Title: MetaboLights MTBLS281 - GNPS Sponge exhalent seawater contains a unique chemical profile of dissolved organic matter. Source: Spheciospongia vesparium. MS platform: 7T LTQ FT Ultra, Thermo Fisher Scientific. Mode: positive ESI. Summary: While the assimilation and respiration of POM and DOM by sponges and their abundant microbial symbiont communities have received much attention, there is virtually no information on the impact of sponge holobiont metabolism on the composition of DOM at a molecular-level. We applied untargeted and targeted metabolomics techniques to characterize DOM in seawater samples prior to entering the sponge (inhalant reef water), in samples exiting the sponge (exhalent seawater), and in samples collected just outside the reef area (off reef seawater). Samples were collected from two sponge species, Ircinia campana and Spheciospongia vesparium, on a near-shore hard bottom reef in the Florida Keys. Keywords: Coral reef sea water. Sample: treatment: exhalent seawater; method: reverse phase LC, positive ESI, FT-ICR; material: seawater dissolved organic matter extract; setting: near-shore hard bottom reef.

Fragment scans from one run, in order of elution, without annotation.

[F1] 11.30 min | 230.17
strong (>30%): 212.067 212.970
medium (5-30%): 101.900 158.000 160.079 184.087 185.022 186.036 188.076 189.107 202.072 203.061
weak (<5%): 152.080 156.031 209.261 217.896

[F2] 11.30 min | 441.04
strong (>30%): 422.138 423.090
medium (5-30%): 381.096 395.133 396.304 397.179 404.027 405.209 408.256 424.074
weak (<5%): 263.175 367.184 377.134 409.124 431.279

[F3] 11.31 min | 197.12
strong (>30%): 135.035 179.042
medium (5-30%): 161.095
weak (<5%): 154.952

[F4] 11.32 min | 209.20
strong (>30%): 127.027 191.068
medium (5-30%): 120.989 150.956 153.094 162.991 167.160 172.986 181.170 192.141
weak (<5%): 125.046 194.187

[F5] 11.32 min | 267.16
strong (>30%): 249.122
medium (5-30%): 205.137 221.004 231.059 239.115 250.047
weak (<5%): 175.094 193.152 224.079 225.065

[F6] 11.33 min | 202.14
strong (>30%): 184.093 184.989
medium (5-30%): 174.090

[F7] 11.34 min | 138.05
strong (>30%): 95.967 96.984 120.076
medium (5-30%): 81.982 94.991 109.886 120.975 123.077

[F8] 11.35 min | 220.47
strong (>30%): 202.070 203.024
medium (5-30%): 119.045 159.059 160.033 161.012 162.139 163.997 173.954 175.020 176.108 176.917 178.033 179.145 192.067 193.059 204.171
weak (<5%): 130.904 137.112 163.064 184.070 205.990

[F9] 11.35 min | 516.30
strong (>30%): 481.194 498.231 499.103
medium (5-30%): 393.200 480.083
weak (<5%): 260.964 472.243

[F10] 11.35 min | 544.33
strong (>30%): 499.175 526.202 527.094
medium (5-30%): 261.122 283.165 305.055 349.082 393.253 437.267 468.474 481.151 482.315 491.106 494.033 498.354 500.129 508.134 509.241 525.458 534.853
weak (<5%): 516.789 535.659

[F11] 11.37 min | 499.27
strong (>30%): 393.102 481.051
medium (5-30%): 154.946 261.203 283.111 305.143 437.062 439.148 445.106 452.912 455.117 463.247 482.140 489.827 490.656
weak (<5%): 349.206 426.342 464.156 467.102 480.341

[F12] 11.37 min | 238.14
strong (>30%): 219.989
medium (5-30%): 179.184 192.126 192.933 210.180 221.167
weak (<5%): 163.055 177.988 180.073 181.030 194.138 206.096

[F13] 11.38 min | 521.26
strong (>30%): 502.376 503.172
medium (5-30%): 287.116 389.216 390.224 391.162 393.147 402.327 430.328 433.200 434.378 441.135 461.250 475.049 476.205 477.089 484.454 485.246 498.777 504.141
weak (<5%): 446.248 512.234

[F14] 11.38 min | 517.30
strong (>30%): 499.184 500.070
medium (5-30%): 453.304 471.148 472.330 473.372 481.137 482.022
weak (<5%): 394.367 435.376 455.154 456.092

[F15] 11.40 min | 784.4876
strong (>30%): 765.912 766.471 767.234
medium (5-30%): 309.065 680.333 723.239 748.540 749.250
weak (<5%): 591.725 734.732 740.418 756.236

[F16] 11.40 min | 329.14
strong (>30%): 311.114
medium (5-30%): 283.046 285.216 293.005 301.238 310.342 312.128
weak (<5%): 255.120 265.204 284.049

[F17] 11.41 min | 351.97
strong (>30%): 292.901 333.161 334.136
medium (5-30%): 292.085 304.995 306.150 307.073 308.165 315.098 316.113 335.037
weak (<5%): 320.137

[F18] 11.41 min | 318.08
strong (>30%): 166.984 300.166
medium (5-30%): 151.961 179.054 301.051
weak (<5%): 271.996 274.089

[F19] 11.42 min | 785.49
strong (>30%): 767.221 768.160
medium (5-30%): 409.777 538.287 587.399 723.469 730.856 740.451 741.331 749.214
weak (<5%): 453.281 683.054 687.329 715.332 721.289 725.569 749.720

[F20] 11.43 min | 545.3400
strong (>30%): 349.124 499.087 500.095 527.123
medium (5-30%): 195.132 239.135 240.102 261.048 305.096 306.187 350.097 393.242 481.067 481.813 482.929 501.196 508.311 509.148 510.098 526.310 528.089 535.564

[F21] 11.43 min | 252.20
strong (>30%): 106.947 234.075
medium (5-30%): 128.083 206.129 206.978 208.159 210.117 217.045 220.088 224.015 235.071

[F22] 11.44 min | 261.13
strong (>30%): 155.013 173.058 219.032
medium (5-30%): 217.163 229.070 243.078

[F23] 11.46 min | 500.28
strong (>30%): 482.177 483.095
medium (5-30%): 305.129 306.295 349.190 350.076 394.272 412.296 418.003 438.288 454.064 456.267 464.275 465.100 468.198 490.912
weak (<5%): 455.058 458.271

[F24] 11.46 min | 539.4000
strong (>30%): 406.298 407.291
medium (5-30%): 388.320 448.388 466.305 484.343 485.359 495.318 520.215 521.149 522.241
weak (<5%): 503.088

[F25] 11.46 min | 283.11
strong (>30%): 265.029
medium (5-30%): 163.002 181.163 237.056 247.148 264.158 266.026
weak (<5%): 134.097 206.889 223.231 239.101 240.953 251.087 254.786

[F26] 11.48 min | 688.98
strong (>30%): 670.121 671.126
medium (5-30%): 519.549 560.286 561.254 591.368 601.187 626.376 634.899 639.413 644.381 645.221 651.976 653.092 671.841 679.576
weak (<5%): 628.961

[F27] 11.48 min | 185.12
strong (>30%): 167.008
medium (5-30%): 122.923 125.113 138.964 143.092 149.019
weak (<5%): 141.007 157.115

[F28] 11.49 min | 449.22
strong (>30%): 431.086
medium (5-30%): 387.119 389.374 403.030 404.154 405.069 406.214 413.229 414.124 430.101 432.101 440.058

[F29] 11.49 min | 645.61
strong (>30%): 627.046 628.035
medium (5-30%): 548.244 556.273 557.061 565.308 577.258 582.243 585.188 591.326 598.854 599.753 601.134 602.100 609.041 613.050 614.117 617.337 623.297 623.917 628.859 637.270

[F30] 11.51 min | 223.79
strong (>30%): 205.048 206.016
medium (5-30%): 140.034 149.069 163.071 164.083 164.930 166.027 167.050 177.024 178.081 179.170 180.114 181.156 195.160 206.944
weak (<5%): 182.970 191.829 196.186
